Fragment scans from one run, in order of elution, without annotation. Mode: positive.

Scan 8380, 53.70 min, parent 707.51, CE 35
377.31 100
378.42 30
645.53 22
653.51 20
670.86 24
687.67 27
689.54 57
690.59 33
691.55 21
705.68 26

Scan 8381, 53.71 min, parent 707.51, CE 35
377.36 6
378.45 5
379.45 10
597.56 5
611.46 5
690.49 8
691.59 100
692.65 15

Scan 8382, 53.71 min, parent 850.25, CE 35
267.07 45
281.18 42
341.07 27
355.21 83
370.84 40
428.75 32
445.07 30
789.72 27
814.67 100
831.59 31

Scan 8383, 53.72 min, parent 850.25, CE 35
355.15 85
356.21 65
503.98 42
637.28 44
765.71 42
805.61 50
814.67 100
815.59 99
832.56 59
833.72 46

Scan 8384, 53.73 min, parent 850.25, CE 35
281.10 22
355.18 45
356.21 20
371.15 15
429.15 21
637.58 15
763.61 15
767.75 18
816.50 100
833.49 19

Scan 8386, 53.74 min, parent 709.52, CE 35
377.47 26
378.37 6
581.74 7
596.50 7
597.53 7
651.33 4
689.51 15
690.66 17
691.64 100
692.65 45

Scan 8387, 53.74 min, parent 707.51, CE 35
377.42 100
378.34 12
435.28 4
507.38 12
519.39 4
647.60 10
661.62 7
688.59 10
689.64 53
690.56 10

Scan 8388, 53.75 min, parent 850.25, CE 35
281.10 16
355.17 65
371.14 20
429.11 16
445.23 24
502.94 16
633.28 13
775.74 15
814.53 100
831.68 20

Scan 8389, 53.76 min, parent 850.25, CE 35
281.06 50
355.07 100
356.16 43
372.26 35
445.21 39
765.59 53
791.53 33
815.21 71
815.92 36
832.83 59

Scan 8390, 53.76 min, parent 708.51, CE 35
377.28 100
378.26 16
461.57 6
595.33 8
607.42 6
649.48 6
663.38 6
689.62 59
690.71 35
691.58 67

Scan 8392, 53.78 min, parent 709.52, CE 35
377.36 30
378.33 11
379.39 11
457.42 5
581.59 6
597.51 8
689.64 20
690.72 20
691.59 100
692.53 49

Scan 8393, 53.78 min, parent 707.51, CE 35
377.35 100
378.42 16
507.58 10
577.68 9
647.62 9
661.12 13
688.58 13
689.53 78
690.73 22
691.69 11

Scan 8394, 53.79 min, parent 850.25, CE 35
281.29 30
355.17 73
429.16 40
445.13 34
502.77 17
719.36 16
814.12 70
814.78 100
831.79 26
832.55 24

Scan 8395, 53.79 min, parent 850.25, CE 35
355.11 39
356.12 50
370.86 23
445.16 21
577.39 13
766.63 12
814.78 50
815.64 100
832.58 12
833.66 20

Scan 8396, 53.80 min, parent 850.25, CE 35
355.22 55
356.31 26
357.23 24
578.46 30
637.32 42
767.58 28
805.57 47
815.80 38
816.41 100
833.66 51

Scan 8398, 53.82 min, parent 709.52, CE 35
303.28 5
377.29 23
378.38 5
379.33 10
597.63 5
623.53 5
689.58 10
690.80 12
691.60 100
692.64 52

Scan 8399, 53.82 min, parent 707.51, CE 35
376.69 10
377.34 100
378.41 12
451.27 9
478.04 11
647.44 12
661.56 14
688.49 20
689.56 69
690.65 12

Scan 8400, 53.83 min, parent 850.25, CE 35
281.22 24
340.99 22
355.03 79
429.11 18
502.90 19
719.54 15
761.51 20
764.57 17
814.62 100
831.75 50

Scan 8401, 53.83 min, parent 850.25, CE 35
281.06 35
355.11 98
356.16 100
445.05 46
489.20 36
814.07 50
815.26 82
815.90 69
832.82 36
833.66 57

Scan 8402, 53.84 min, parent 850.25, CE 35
355.08 57
356.10 73
637.48 53
767.56 60
793.35 41
805.69 31
816.03 94
816.65 100
833.58 74
834.58 36

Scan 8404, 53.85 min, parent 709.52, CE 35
377.37 24
379.26 8
457.43 5
597.62 6
611.78 5
623.50 7
689.44 10
690.32 13
691.54 100
692.61 49

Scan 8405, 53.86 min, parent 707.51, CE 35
377.31 100
378.31 18
619.64 8
646.77 10
647.58 10
661.51 15
688.49 24
689.54 94
690.51 22
691.70 11

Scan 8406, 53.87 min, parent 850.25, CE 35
267.09 15
281.31 23
355.14 100
371.14 19
429.11 17
445.05 36
764.17 20
814.58 74
815.45 14
831.71 45

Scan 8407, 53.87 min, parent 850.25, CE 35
355.23 100
356.24 42
371.08 24
445.23 31
489.61 24
637.39 31
814.76 69
815.73 69
832.53 40
833.79 50

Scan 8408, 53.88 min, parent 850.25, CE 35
355.19 47
357.24 63
595.60 34
637.32 78
767.78 63
791.82 33
805.65 42
815.71 68
816.73 100
833.76 84

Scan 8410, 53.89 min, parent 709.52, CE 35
377.34 34
378.36 7
379.41 11
581.29 8
597.73 8
663.39 6
689.60 17
690.80 12
691.66 100
692.59 53

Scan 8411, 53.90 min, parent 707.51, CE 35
377.37 100
378.35 12
595.43 6
647.76 9
661.29 9
671.31 9
689.00 32
689.70 41
690.69 14
691.76 8

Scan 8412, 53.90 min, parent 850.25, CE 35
355.17 87
370.94 40
429.16 19
444.90 23
502.94 19
576.87 19
789.63 29
814.08 36
814.85 100
831.71 41

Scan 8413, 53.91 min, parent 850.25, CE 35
281.09 42
355.14 100
356.20 53
371.09 26
504.00 26
637.14 31
814.83 42
815.87 85
833.07 36
833.76 38

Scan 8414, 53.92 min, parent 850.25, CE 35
355.24 50
356.12 32
357.20 43
446.97 32
766.71 36
767.58 41
805.69 38
815.80 71
816.66 100
834.58 33

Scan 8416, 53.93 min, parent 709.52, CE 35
377.39 27
379.43 12
457.30 8
597.50 8
612.88 6
664.67 8
689.46 11
690.45 8
691.56 100
692.59 50

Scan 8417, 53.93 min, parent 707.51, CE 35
377.32 100
378.43 12
595.51 15
609.53 11
619.42 16
647.60 12
661.60 14
688.51 15
689.64 94
690.72 30

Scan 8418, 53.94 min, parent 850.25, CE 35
267.17 24
281.14 21
355.19 100
370.99 16
429.08 36
445.01 24
577.03 18
814.49 87
831.60 38
832.73 16

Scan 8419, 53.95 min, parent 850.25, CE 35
355.02 77
356.10 33
503.98 39
637.46 79
765.66 41
792.44 29
815.11 97
815.76 100
832.59 81
833.46 55

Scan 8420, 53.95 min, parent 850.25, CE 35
281.16 32
355.02 62
357.10 28
505.03 29
637.61 25
767.67 67
805.60 31
815.19 27
816.56 100
833.58 39

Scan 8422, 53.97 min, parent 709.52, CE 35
377.27 31
378.29 9
379.46 9
611.66 5
649.46 7
679.19 8
689.41 16
690.52 10
691.58 100
692.61 47

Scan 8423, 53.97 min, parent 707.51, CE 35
377.31 100
378.33 11
575.50 6
595.61 8
632.97 7
647.55 9
661.20 9
688.78 20
689.62 74
690.73 14

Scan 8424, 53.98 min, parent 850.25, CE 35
267.19 23
281.25 30
355.17 100
371.19 32
444.93 37
764.59 40
789.67 39
803.62 26
814.46 71
831.71 54

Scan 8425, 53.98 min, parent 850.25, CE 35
355.22 100
356.20 53
371.46 31
764.86 31
765.49 51
805.70 33
814.39 52
815.65 84
832.62 76
833.67 58

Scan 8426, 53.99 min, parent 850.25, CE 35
281.27 23
354.96 41
356.20 23
357.28 26
563.43 28
767.65 41
805.66 25
815.53 34
816.65 100
833.49 28

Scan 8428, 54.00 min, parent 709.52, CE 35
377.35 31
378.43 9
379.42 11
597.49 7
623.65 8
679.36 7
689.59 13
690.90 16
691.65 100
692.62 58

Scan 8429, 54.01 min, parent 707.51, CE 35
376.70 10
377.43 100
378.31 9
443.52 7
633.20 9
646.65 8
647.58 18
688.74 10
689.51 69
690.57 13

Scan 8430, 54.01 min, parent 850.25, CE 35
281.18 48
355.17 100
371.00 37
429.08 44
445.15 20
502.83 30
576.64 22
813.87 29
814.72 97
831.48 44

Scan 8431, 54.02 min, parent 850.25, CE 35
355.19 41
356.22 51
371.70 37
429.07 36
503.06 43
765.69 34
814.62 49
815.54 100
832.59 82
833.60 53

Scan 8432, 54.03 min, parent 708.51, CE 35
377.31 100
378.31 28
379.31 10
507.56 11
595.63 5
623.20 5
689.60 58
690.60 30
691.65 84
692.59 12

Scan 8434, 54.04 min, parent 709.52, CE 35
377.31 30
379.38 8
597.64 8
611.49 8
623.57 9
679.48 7
689.64 10
690.75 16
691.62 100
692.61 48

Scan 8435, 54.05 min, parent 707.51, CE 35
376.66 10
377.32 100
378.33 12
581.81 8
633.53 8
649.68 10
661.49 9
688.73 13
689.71 58
690.72 8

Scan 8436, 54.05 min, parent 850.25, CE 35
355.20 100
371.06 30
444.90 30
576.91 24
663.51 17
764.41 31
813.52 18
814.61 64
831.73 36
832.72 17

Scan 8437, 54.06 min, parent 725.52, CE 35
553.41 13
595.48 22
613.59 41
623.46 21
625.55 12
627.68 14
679.40 25
680.51 15
706.54 48
707.55 100

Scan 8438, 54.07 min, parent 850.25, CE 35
355.08 93
356.31 61
489.28 53
637.45 60
703.48 48
765.43 43
793.63 44
815.69 100
832.44 91
833.59 61

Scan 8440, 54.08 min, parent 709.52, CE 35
377.33 32
378.28 5
379.29 12
597.85 6
611.53 7
623.66 7
689.47 18
690.86 26
691.63 100
692.60 49

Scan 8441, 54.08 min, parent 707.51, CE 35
377.28 100
378.34 16
507.46 14
646.66 11
649.72 13
661.50 13
662.53 11
688.98 30
689.62 65
690.69 16

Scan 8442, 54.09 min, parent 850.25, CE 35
355.14 70
371.06 22
483.38 31
489.50 22
503.05 24
617.25 23
791.52 24
814.49 100
831.60 52
832.72 44

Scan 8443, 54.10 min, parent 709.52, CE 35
379.45 11
623.64 4
679.45 9
691.62 100
692.65 60
693.68 9

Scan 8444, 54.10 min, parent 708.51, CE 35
377.27 100
378.41 18
379.35 5
507.33 6
633.59 5
647.69 7
663.59 4
689.57 36
690.61 25
691.59 67

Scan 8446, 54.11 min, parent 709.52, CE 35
377.32 27
378.56 6
379.43 9
597.65 7
611.62 5
679.10 9
689.61 15
690.74 9
691.64 100
692.65 41

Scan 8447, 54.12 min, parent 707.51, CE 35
377.32 100
378.49 6
445.56 4
451.43 5
463.35 5
507.56 4
521.38 6
649.42 4
689.33 54
690.34 9

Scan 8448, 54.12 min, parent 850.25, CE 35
281.13 31
355.17 69
445.12 27
503.01 33
719.19 29
789.74 57
814.23 100
814.88 60
831.59 55
832.36 59

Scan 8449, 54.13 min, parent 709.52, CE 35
379.24 10
595.56 5
597.69 4
679.46 5
691.59 100
692.61 49
693.61 5

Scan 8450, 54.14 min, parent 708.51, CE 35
377.33 100
378.32 19
379.31 6
622.80 4
647.52 6
661.64 5
663.38 5
689.55 46
690.79 25
691.62 78

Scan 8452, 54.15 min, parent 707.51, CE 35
377.32 100
378.49 25
645.61 21
670.97 40
687.57 40
688.78 21
689.60 77
690.52 34
691.53 27
705.69 20

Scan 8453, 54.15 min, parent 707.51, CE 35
377.39 9
378.42 6
379.31 8
597.49 7
611.62 6
690.73 15
691.66 100
692.65 15

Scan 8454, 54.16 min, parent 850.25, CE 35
355.16 100
503.03 37
519.01 43
663.52 26
789.66 53
791.72 28
813.96 35
814.67 79
831.60 58
833.10 32

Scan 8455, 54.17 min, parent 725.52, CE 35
609.59 14
611.31 16
613.66 44
623.52 14
627.55 13
637.57 15
679.37 29
680.38 17
706.58 50
707.60 100

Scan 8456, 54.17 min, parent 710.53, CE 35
379.38 14
597.70 4
609.55 4
679.45 4
691.63 100
692.60 53

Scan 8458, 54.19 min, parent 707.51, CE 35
377.27 100
645.72 16
647.50 27
653.20 21
671.50 30
687.52 27
689.01 36
689.67 67
690.68 41
691.66 72

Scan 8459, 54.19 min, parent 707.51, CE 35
377.40 6
378.40 6
379.40 9
567.49 4
597.61 8
611.60 5
651.67 6
690.67 10
691.61 100
692.65 16

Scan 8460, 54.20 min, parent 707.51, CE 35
377.30 84
378.32 20
379.29 10
506.47 7
623.55 7
647.26 8
647.98 8
689.64 44
690.67 39
691.67 100

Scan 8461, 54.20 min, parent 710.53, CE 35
379.38 14
609.63 4
651.73 4
679.51 6
691.63 100
692.60 46
693.68 8

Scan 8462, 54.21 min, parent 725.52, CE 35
595.54 18
611.49 13
612.75 18
613.68 36
623.60 17
625.54 13
627.58 14
679.40 23
706.72 52
707.64 100

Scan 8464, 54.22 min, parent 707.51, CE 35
377.32 100
645.57 16
647.38 21
653.65 17
670.96 17
687.52 20
689.54 84
690.69 37
691.65 51
705.75 16

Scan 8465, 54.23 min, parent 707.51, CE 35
377.38 10
378.33 11
379.43 13
597.56 7
609.72 5
611.56 5
690.77 17
691.58 100
692.53 15

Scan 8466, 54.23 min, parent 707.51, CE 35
377.28 100
378.31 29
379.23 6
451.44 6
505.48 5
663.11 6
663.95 7
689.56 53
690.57 30
691.63 74

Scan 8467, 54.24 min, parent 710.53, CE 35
303.40 4
379.37 16
581.56 5
595.52 6
691.58 100
692.62 57
693.54 6

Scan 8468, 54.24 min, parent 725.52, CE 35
469.25 13
539.50 14
553.59 12
595.54 12
612.58 12
613.63 37
623.53 12
679.42 21
706.59 49
707.62 100

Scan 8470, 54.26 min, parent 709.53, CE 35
377.32 26
379.39 11
567.44 8
595.41 10
597.59 8
673.52 7
689.53 12
690.65 12
691.58 100
692.52 44

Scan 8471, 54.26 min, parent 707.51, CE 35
291.54 7
377.36 100
378.40 10
535.48 7
647.59 8
661.63 7
662.68 7
688.66 18
689.60 70
690.79 7

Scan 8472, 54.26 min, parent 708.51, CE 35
377.39 100
378.45 25
379.42 6
479.35 5
519.43 5
596.48 5
663.53 11
689.54 43
690.52 28
691.61 100

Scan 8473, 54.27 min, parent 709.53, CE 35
379.39 11
581.51 4
595.56 4
691.55 100
692.62 65
693.59 5

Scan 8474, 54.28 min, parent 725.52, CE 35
469.42 11
611.48 11
612.68 12
613.68 41
623.31 15
627.73 11
637.45 12
679.40 20
706.56 51
707.57 100

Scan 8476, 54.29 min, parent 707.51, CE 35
377.31 100
378.27 24
645.99 20
671.22 25
687.71 23
688.76 21
689.56 62
690.54 37
691.64 42
705.49 16

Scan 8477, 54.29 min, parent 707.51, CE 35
377.30 6
378.34 10
379.40 12
597.50 5
691.51 100
692.56 12

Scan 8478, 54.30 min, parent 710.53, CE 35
379.35 12
380.51 4
595.49 4
596.55 4
679.43 4
691.60 100
692.58 68
693.72 6

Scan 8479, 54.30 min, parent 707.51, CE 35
377.27 100
378.35 23
379.26 6
595.24 6
596.42 6
647.53 9
648.48 6
689.63 67
690.55 29
691.65 48

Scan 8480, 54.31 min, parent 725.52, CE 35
567.47 15
581.61 16
612.75 16
613.72 38
623.62 16
627.52 15
637.49 15
679.38 18
706.55 47
707.53 100

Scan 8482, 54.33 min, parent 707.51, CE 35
377.38 100
378.36 16
653.64 18
661.45 19
671.45 20
687.54 29
689.49 58
690.64 32
691.67 28
705.73 17

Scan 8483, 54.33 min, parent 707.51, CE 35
377.32 9
378.36 8
379.33 9
597.56 5
611.61 6
690.80 18
691.64 100
692.60 10

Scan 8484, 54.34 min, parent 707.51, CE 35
377.27 100
378.35 22
379.54 4
595.48 10
596.61 6
647.18 4
663.50 8
689.61 72
690.79 31
691.63 60

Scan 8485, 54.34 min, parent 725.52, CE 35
469.34 15
553.51 12
567.52 13
595.51 13
609.57 14
613.63 44
627.59 14
679.45 15
706.64 47
707.57 100

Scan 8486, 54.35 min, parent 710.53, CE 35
303.39 4
379.41 12
595.56 6
679.31 5
691.62 100
692.62 62
693.54 9

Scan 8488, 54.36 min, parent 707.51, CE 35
377.31 100
646.43 17
647.46 26
653.29 24
671.32 31
687.67 44
688.73 31
689.59 71
690.56 37
691.59 25

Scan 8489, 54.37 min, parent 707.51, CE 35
377.30 9
378.43 6
379.42 7
581.69 5
597.54 6
611.60 4
691.51 100
692.59 12

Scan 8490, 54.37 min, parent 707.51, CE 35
377.37 100
378.41 26
520.19 5
593.29 5
648.27 4
661.64 9
663.39 5
689.70 44
690.64 16
691.63 88

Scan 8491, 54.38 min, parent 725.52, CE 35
553.52 22
581.59 18
595.48 17
613.60 51
623.58 17
625.50 17
627.52 28
637.54 18
706.75 76
707.60 100

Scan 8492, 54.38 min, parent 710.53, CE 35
303.40 4
379.17 17
595.58 4
609.55 4
691.62 100
692.62 52

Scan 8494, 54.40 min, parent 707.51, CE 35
377.28 100
645.52 19
647.65 14
653.56 22
671.72 17
687.82 21
688.86 36
689.62 37
690.54 32
691.60 23

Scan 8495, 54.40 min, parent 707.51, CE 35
377.40 8
378.40 7
379.43 13
597.49 4
611.48 5
691.47 100
692.66 12

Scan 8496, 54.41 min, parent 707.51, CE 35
377.39 100
378.41 17
379.46 10
520.51 6
595.46 6
647.71 11
663.03 6
689.52 64
690.50 34
691.65 75

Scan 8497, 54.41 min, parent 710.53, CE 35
379.31 12
595.51 5
609.55 5
691.59 100
692.63 59
693.69 5

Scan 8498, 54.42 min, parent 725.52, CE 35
553.52 15
581.53 13
595.53 15
613.63 45
623.54 18
625.62 15
627.65 16
679.44 14
706.73 72
707.62 100

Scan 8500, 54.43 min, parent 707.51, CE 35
377.36 100
378.44 30
653.35 19
671.55 17
687.60 26
688.85 19
689.63 65
690.59 25
691.68 26
705.66 19

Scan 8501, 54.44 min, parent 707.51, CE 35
377.43 7
378.39 4
379.42 9
595.39 6
597.59 7
611.64 6
691.49 100
692.61 12

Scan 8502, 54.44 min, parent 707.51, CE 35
377.39 100
378.43 27
379.47 5
595.43 10
647.52 6
649.54 8
689.61 37
690.83 41
691.76 56
692.67 5

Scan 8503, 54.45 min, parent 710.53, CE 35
379.17 13
581.56 5
597.57 4
691.62 100
692.62 59
693.60 5

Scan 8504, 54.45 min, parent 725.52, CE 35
553.51 14
581.51 13
595.56 13
612.57 11
613.56 35
623.48 15
627.49 13
637.67 13
706.57 37
707.58 100

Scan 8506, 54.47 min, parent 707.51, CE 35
377.31 100
378.34 23
533.65 25
645.60 31
687.63 44
688.59 21
689.46 88
690.57 21
691.69 63
705.59 19

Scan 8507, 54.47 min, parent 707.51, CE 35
377.37 9
378.39 5
379.32 10
457.33 4
611.52 6
690.72 13
691.63 100
692.59 8

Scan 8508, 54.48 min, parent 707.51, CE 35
301.46 8
377.29 100
378.26 28
379.43 18
610.71 7
661.61 9
673.53 7
689.63 58
690.88 36
691.64 78

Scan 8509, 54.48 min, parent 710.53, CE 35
379.36 14
691.54 100
692.59 62
693.68 8

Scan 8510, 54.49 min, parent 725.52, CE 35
469.40 15
567.52 14
595.49 15
613.59 39
623.58 20
625.71 14
627.55 15
637.50 15
706.53 35
707.57 100

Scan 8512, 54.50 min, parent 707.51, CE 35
377.33 100
647.70 18
653.38 29
671.45 24
687.64 36
688.91 47
689.61 58
690.65 32
691.59 49
705.59 18

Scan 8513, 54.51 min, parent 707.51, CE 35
377.52 9
378.51 8
379.48 7
597.37 5
611.56 6
665.68 4
691.50 100
692.66 12

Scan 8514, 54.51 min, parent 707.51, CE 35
377.33 100
378.43 27
379.32 9
623.47 13
647.77 8
661.38 10
663.46 8
689.53 82
690.61 32
691.56 73

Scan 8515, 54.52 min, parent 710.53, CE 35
379.36 11
581.56 4
691.56 100
692.58 57
693.62 6

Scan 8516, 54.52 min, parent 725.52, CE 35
553.40 13
567.60 13
595.63 14
611.66 13
613.71 41
623.54 13
627.49 15
637.63 15
706.76 46
707.61 100

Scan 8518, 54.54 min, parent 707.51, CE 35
377.33 100
378.39 17
645.62 23
653.39 18
671.29 16
687.70 29
688.83 43
689.65 32
690.50 27
691.60 31

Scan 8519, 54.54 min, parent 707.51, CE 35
377.27 9
378.33 13
379.45 12
581.46 7
597.76 8
609.50 4
611.58 5
690.94 19
691.62 100
692.55 16

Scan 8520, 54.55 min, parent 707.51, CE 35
377.45 60
378.38 19
379.47 8
507.49 8
623.38 7
648.57 7
663.66 11
689.56 44
690.72 24
691.61 100

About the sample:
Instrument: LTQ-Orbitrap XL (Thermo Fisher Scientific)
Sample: a blank or control run
Study: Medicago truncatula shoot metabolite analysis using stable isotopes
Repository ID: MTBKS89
